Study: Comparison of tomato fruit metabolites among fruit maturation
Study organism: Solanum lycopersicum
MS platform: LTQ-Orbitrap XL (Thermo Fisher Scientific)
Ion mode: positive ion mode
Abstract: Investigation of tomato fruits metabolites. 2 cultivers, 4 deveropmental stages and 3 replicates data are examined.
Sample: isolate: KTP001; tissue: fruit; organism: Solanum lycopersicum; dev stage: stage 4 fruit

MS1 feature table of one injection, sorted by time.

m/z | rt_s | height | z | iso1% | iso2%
578.137 | 1524 | 4.0e4 | - | - | -
169.086 | 1526 | 1.1e5 | - | - | -
327.069 | 1526 | 6.9e4 | - | - | -
461.238 | 1526 | 6.3e4 | - | - | -
301.164 | 1526 | 3.8e4 | - | - | -
235.177 | 1528 | 7.1e4 | - | - | -
578.085 | 1528 | 5.2e4 | - | - | -
295.102 | 1530 | 9.4e4 | - | - | -
555.296 | 1530 | 5.2e4 | 2 | 46 | -
636.411 | 1531 | 3.0e5 | 1 | 34 | -
474.358 | 1531 | 5.9e4 | - | - | -
457.155 | 1531 | 4.5e4 | - | - | -
195.088 | 1533 | 2.9e5 | - | - | -
960.516 | 1533 | 1.5e5 | 1 | 57 | 14
1092.559 | 1533 | 1.2e5 | 1 | 53 | 16
132.102 | 1533 | 6.3e4 | - | - | -
327.056 | 1533 | 6.2e4 | - | - | -
132.004 | 1533 | 5.3e4 | - | - | -
362.217 | 1533 | 5.3e4 | - | - | -
577.994 | 1533 | 4.3e4 | - | - | -
578.115 | 1533 | 3.5e4 | - | - | -
685.307 | 1535 | 8.0e4 | 1 | 36 | -
235.184 | 1535 | 5.7e4 | - | - | -
236.092 | 1537 | 3.6e4 | - | - | -
578.154 | 1537 | 3.5e4 | - | - | -
1063.532 | 1539 | 2.0e5 | 1 | 64 | -
739.426 | 1539 | 1.4e5 | 1 | 35 | -
1098.570 | 1539 | 1.1e5 | 1 | 55 | 15
577.374 | 1539 | 6.7e4 | 1 | 54 | -
199.293 | 1546 | 7.0e4 | - | - | -
230.175 | 1548 | 9.7e4 | - | - | -
212.165 | 1548 | 7.9e4 | - | - | -
525.269 | 1550 | 8.7e4 | 1 | 33 | -
327.078 | 1550 | 5.0e4 | - | - | -
198.502 | 1550 | 3.4e4 | - | - | -
902.511 | 1552 | 2.1e5 | 1 | 43 | 16
327.069 | 1552 | 5.3e4 | - | - | -
560.307 | 1552 | 3.8e4 | - | - | -
327.064 | 1555 | 8.6e4 | - | - | -
415.320 | 1555 | 4.8e4 | - | - | -
577.958 | 1555 | 3.9e4 | - | - | -
457.155 | 1561 | 3.1e5 | 1 | 18 | -
540.309 | 1561 | 1.3e5 | 2 | 47 | -
740.458 | 1561 | 5.2e4 | - | - | -
528.771 | 1561 | 4.1e4 | - | - | -
370.733 | 1561 | 3.9e4 | - | - | -
146.053 | 1561 | 3.7e4 | - | - | -
811.418 | 1562 | 9.5e4 | - | - | -
327.058 | 1562 | 9.2e4 | - | - | -
114.951 | 1562 | 5.0e4 | - | - | -
190.057 | 1562 | 4.8e4 | - | - | -
190.049 | 1562 | 4.7e4 | - | - | -
259.081 | 1562 | 4.6e4 | - | - | -
115.039 | 1562 | 4.4e4 | - | - | -
578.004 | 1562 | 4.3e4 | - | - | -
241.071 | 1562 | 4.2e4 | - | - | -
253.143 | 1562 | 3.8e4 | - | - | -
578.113 | 1562 | 3.6e4 | - | - | -
1102.700 | 1562 | 3.5e4 | - | - | -
336.202 | 1562 | 3.4e4 | - | - | -
436.754 | 1564 | 7.5e4 | - | - | -
577.992 | 1564 | 5.7e4 | - | - | -
541.791 | 1564 | 5.1e4 | 2 | 66 | -
334.186 | 1564 | 5.1e4 | - | - | -
215.128 | 1564 | 4.6e4 | - | - | -
578.067 | 1564 | 4.6e4 | - | - | -
199.305 | 1564 | 4.6e4 | - | - | -
190.041 | 1564 | 4.5e4 | - | - | -
199.288 | 1564 | 4.3e4 | - | - | -
245.138 | 1564 | 4.3e4 | - | - | -
111.044 | 1564 | 4.3e4 | - | - | -
190.054 | 1564 | 4.2e4 | - | - | -
1118.723 | 1564 | 4.0e4 | - | - | -
285.170 | 1564 | 3.8e4 | - | - | -
190.073 | 1564 | 3.8e4 | - | - | -
190.045 | 1564 | 3.8e4 | - | - | -
190.079 | 1564 | 3.7e4 | - | - | -
577.916 | 1564 | 3.7e4 | - | - | -
517.780 | 1564 | 3.6e4 | - | - | -
190.031 | 1564 | 3.5e4 | - | - | -
346.957 | 1564 | 3.4e4 | - | - | -
190.029 | 1564 | 3.4e4 | - | - | -
1082.574 | 1565 | 9.5e4 | 1 | 49 | -
118.618 | 1565 | 7.7e4 | - | - | -
545.256 | 1565 | 6.2e4 | 2 | 82 | -
487.166 | 1565 | 4.9e4 | - | - | -
818.914 | 1565 | 4.5e4 | - | - | -
283.154 | 1565 | 4.2e4 | - | - | -
577.698 | 1565 | 3.9e4 | 3 | 124 | -
1065.596 | 1565 | 3.6e4 | - | - | -
179.070 | 1565 | 3.6e4 | - | - | -
1065.493 | 1565 | 3.5e4 | - | - | -
464.230 | 1565 | 3.5e4 | - | - | -
198.495 | 1565 | 3.5e4 | - | - | -
577.840 | 1565 | 3.4e4 | - | - | -
190.033 | 1565 | 3.4e4 | - | - | -
561.256 | 1567 | 2.3e5 | 2 | 48 | -
810.415 | 1567 | 2.2e5 | 2 | 76 | -
122.288 | 1567 | 9.1e4 | - | - | -
1101.697 | 1567 | 7.3e4 | - | - | -
